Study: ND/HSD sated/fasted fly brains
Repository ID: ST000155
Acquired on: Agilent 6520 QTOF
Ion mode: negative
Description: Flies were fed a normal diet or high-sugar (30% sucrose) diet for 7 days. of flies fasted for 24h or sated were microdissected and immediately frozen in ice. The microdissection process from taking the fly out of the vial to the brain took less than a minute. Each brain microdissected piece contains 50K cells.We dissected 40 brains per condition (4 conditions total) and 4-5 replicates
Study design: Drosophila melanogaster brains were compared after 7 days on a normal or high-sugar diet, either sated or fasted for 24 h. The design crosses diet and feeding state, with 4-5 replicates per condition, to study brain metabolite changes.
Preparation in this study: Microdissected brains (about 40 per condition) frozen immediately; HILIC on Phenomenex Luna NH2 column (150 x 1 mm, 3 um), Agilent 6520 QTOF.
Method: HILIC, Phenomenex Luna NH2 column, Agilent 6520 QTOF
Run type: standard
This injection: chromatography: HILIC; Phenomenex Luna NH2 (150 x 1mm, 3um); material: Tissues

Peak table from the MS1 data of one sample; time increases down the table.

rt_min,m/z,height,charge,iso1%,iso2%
0.19,417.074,5.5e2,-,-,-
0.21,199.167,6.2e2,-,-,-
0.26,456.830,9.4e2,-,-,-
0.26,176.930,6.1e2,-,-,-
0.27,691.978,1.1e3,-,-,-
0.27,209.935,5.2e2,-,-,-
0.29,196.903,8.2e2,-,-,-
0.29,214.913,7.4e2,-,-,-
0.29,150.935,6.0e2,-,-,-
0.32,212.074,6.9e2,-,-,-
0.32,358.873,5.6e2,-,-,-
0.34,958.979,6.0e2,-,-,-
0.39,150.938,6.4e2,-,-,-
0.42,358.880,8.9e2,-,-,-
0.46,440.867,7.0e2,-,-,-
0.51,380.901,6.4e2,-,-,-
0.51,135.970,5.4e2,-,-,-
0.52,311.905,5.8e2,-,-,-
0.54,417.078,8.0e2,-,-,-
0.54,135.972,5.7e2,-,-,-
0.56,212.912,6.8e2,-,-,-
0.57,214.913,6.7e2,-,-,-
0.57,330.910,6.3e2,-,-,-
0.59,435.087,6.1e2,-,-,-
0.61,313.906,5.3e2,-,-,-
0.61,209.935,5.2e2,-,-,-
0.62,534.803,5.5e2,-,-,-
0.62,388.813,5.2e2,-,-,-
0.66,214.909,7.2e2,-,-,-
0.66,265.151,6.6e2,-,-,-
0.67,247.049,1.2e3,-,-,-
0.67,417.072,5.8e2,-,-,-
0.69,283.266,1.3e3,-,-,-
0.69,254.901,6.2e2,-,-,-
0.71,285.044,7.9e2,-,-,-
0.71,274.878,7.6e2,-,-,-
0.71,253.019,6.0e2,-,-,-
0.74,330.917,5.5e2,-,-,-
0.76,141.018,8.2e2,-,-,-
0.77,235.180,8.4e2,-,-,-
0.79,414.866,6.1e2,-,-,-
0.81,261.059,5.6e2,-,-,-
0.82,132.938,1.1e3,-,-,-
0.82,285.047,7.6e2,-,-,-
0.84,233.044,1.3e3,-,-,-
0.84,257.923,6.9e2,-,-,-
0.84,212.910,5.8e2,-,-,-
0.86,227.200,6.6e2,-,-,-
0.87,364.886,6.3e2,-,-,-
0.89,958.971,8.7e2,-,-,-
0.89,417.074,7.4e2,-,-,-
0.91,1042.038,6.6e2,-,-,-
0.91,205.159,6.0e2,-,-,-
0.92,234.923,1.0e3,-,-,-
0.92,209.933,6.2e2,-,-,-
0.94,186.974,9.2e2,-,-,-
0.94,176.929,8.9e2,-,-,-
0.94,212.073,6.7e2,-,-,-
0.94,473.846,6.1e2,-,-,-
0.94,275.104,5.5e2,-,-,-
0.97,256.233,6.1e2,-,-,-
0.97,414.874,5.4e2,-,-,-
0.99,285.044,1.1e3,-,-,-
1.01,234.921,1.3e3,-,-,-
1.01,233.046,1.1e3,-,-,-
1.01,397.865,7.1e2,-,-,-
1.01,287.911,6.9e2,-,-,-
1.02,247.048,1.3e3,-,-,-
1.02,259.922,5.8e2,-,-,-
1.04,364.891,5.4e2,-,-,-
1.06,257.924,7.9e2,-,-,-
1.06,176.982,7.6e2,-,-,-
1.06,435.082,6.1e2,-,-,-
1.09,150.936,8.4e2,-,-,-
1.09,318.886,6.1e2,-,-,-
1.09,388.814,5.8e2,-,-,-
1.09,325.023,5.2e2,-,-,-
1.11,141.015,9.9e2,-,-,-
1.12,274.881,6.3e2,-,-,-
1.12,412.824,5.6e2,-,-,-
1.12,272.879,5.5e2,-,-,-
1.14,358.878,8.7e2,-,-,-
1.16,177.042,1.0e3,-,-,-
1.16,265.147,8.3e2,-,-,-
1.16,138.942,7.1e2,-,-,-
1.17,137.935,7.1e2,-,-,-
1.17,374.850,5.5e2,-,-,-
1.19,311.909,5.5e2,-,-,-
1.22,176.980,7.3e2,-,-,-
1.24,310.900,1.3e3,-,-,-
1.24,233.046,1.2e3,-,-,-
1.24,141.017,9.7e2,-,-,-
1.26,121.029,7.6e2,-,-,-
1.26,275.107,5.6e2,-,-,-
1.27,177.039,7.9e2,-,-,-
1.27,534.802,5.1e2,-,-,-
1.29,227.202,7.3e2,-,-,-
1.29,370.865,5.8e2,-,-,-
1.31,233.926,1.2e3,-,-,-
1.31,234.925,1.0e3,-,-,-
1.31,138.939,8.2e2,-,-,-
1.31,397.863,7.2e2,-,-,-
1.31,214.912,6.6e2,-,-,-
1.31,122.967,5.2e2,-,-,-
1.32,1031.980,7.7e2,-,-,-
1.32,135.970,7.6e2,-,-,-
1.32,1034.988,5.6e2,-,-,-
1.34,435.084,1.1e3,-,-,-
1.34,186.975,5.8e2,-,-,-
1.34,275.105,5.7e2,-,-,-
1.41,253.020,7.4e2,-,-,-
1.42,254.905,8.4e2,-,-,-
1.44,312.906,1.2e3,-,-,-
1.44,807.992,6.0e2,-,-,-
1.44,398.855,5.3e2,-,-,-
1.46,176.982,9.1e2,-,-,-
1.46,293.891,6.8e2,-,-,-
1.46,94.981,6.6e2,-,-,-
1.46,119.977,5.5e2,-,-,-
1.47,338.899,8.4e2,-,-,-
1.47,235.183,7.4e2,-,-,-
1.47,212.913,7.0e2,-,-,-
1.47,263.043,5.7e2,-,-,-
1.49,233.922,1.2e3,-,-,-
1.49,177.042,8.1e2,-,-,-
1.51,257.926,6.8e2,-,-,-
1.51,227.203,5.8e2,-,-,-
1.52,358.879,7.8e2,-,-,-
1.52,398.862,6.8e2,-,-,-
1.52,414.868,5.3e2,-,-,-
1.52,161.026,5.1e2,-,-,-
1.54,474.844,9.6e2,-,-,-
1.54,114.925,8.8e2,-,-,-
1.54,212.072,7.0e2,-,-,-
1.56,259.919,6.0e2,-,-,-
1.57,476.839,5.5e2,-,-,-
1.59,915.598,7.8e2,1,52,-
1.61,695.309,6.4e2,-,-,-
1.61,241.217,5.4e2,-,-,-
1.62,356.994,6.0e2,-,-,-
1.62,261.057,6.0e2,-,-,-
1.64,595.539,9.7e2,-,-,-
1.64,651.603,6.4e2,-,-,-
1.66,247.050,1.2e3,-,-,-
1.66,627.558,5.4e2,-,-,-
1.66,655.416,5.3e2,-,-,-
1.67,623.573,1.3e3,1,60,-
1.67,563.553,1.1e3,-,-,-
1.67,256.236,5.7e2,-,-,-
1.69,997.018,1.2e3,-,-,-
1.69,1015.984,8.9e2,-,-,-
1.69,727.992,5.3e2,-,-,-
1.71,372.302,1.2e3,-,-,-
1.71,193.053,1.0e3,-,-,-
1.71,571.495,8.2e2,1,47,-
1.71,334.310,7.9e2,-,-,-
1.71,535.519,7.3e2,-,-,-
1.71,212.074,5.3e2,-,-,-
1.71,364.357,5.3e2,-,-,-
1.72,352.319,1.1e3,-,-,-
1.74,350.307,1.1e3,-,-,-
1.74,412.341,9.9e2,-,-,-
1.74,235.179,9.9e2,-,-,-
1.74,311.080,9.2e2,-,-,-
1.74,253.031,9.1e2,-,-,-
1.74,219.174,8.1e2,-,-,-
1.74,281.122,7.7e2,-,-,-
1.74,417.321,6.8e2,-,-,-
1.76,192.902,1.3e3,-,-,-
1.76,285.047,1.1e3,-,-,-
1.76,257.923,6.9e2,-,-,-
1.76,223.027,6.4e2,-,-,-
1.77,150.989,5.4e2,-,-,-
1.81,177.041,9.0e2,-,-,-
1.81,196.903,6.3e2,-,-,-
1.82,193.051,1.1e3,-,-,-
1.82,327.016,7.3e2,-,-,-
1.82,274.052,6.3e2,-,-,-
1.82,274.882,5.2e2,-,-,-
1.84,253.025,1.2e3,-,-,-
1.84,165.021,1.2e3,-,-,-
1.84,339.033,9.9e2,-,-,-
1.84,370.868,7.1e2,-,-,-
1.84,209.067,6.3e2,-,-,-
1.86,214.912,9.4e2,-,-,-
1.86,350.113,5.2e2,-,-,-
1.87,691.977,1.3e3,-,-,-
1.87,261.060,1.0e3,-,-,-
1.87,350.305,7.6e2,-,-,-
1.87,706.994,6.4e2,-,-,-
1.87,265.145,6.2e2,-,-,-
1.87,174.060,6.1e2,-,-,-
1.87,140.938,5.8e2,-,-,-
1.89,366.886,8.4e2,-,-,-
1.89,263.049,5.3e2,-,-,-
1.91,122.967,1.3e3,-,-,-
1.91,293.891,7.1e2,-,-,-
1.91,275.107,6.6e2,-,-,-
1.92,623.575,1.2e3,-,-,-
1.92,134.972,1.2e3,-,-,-
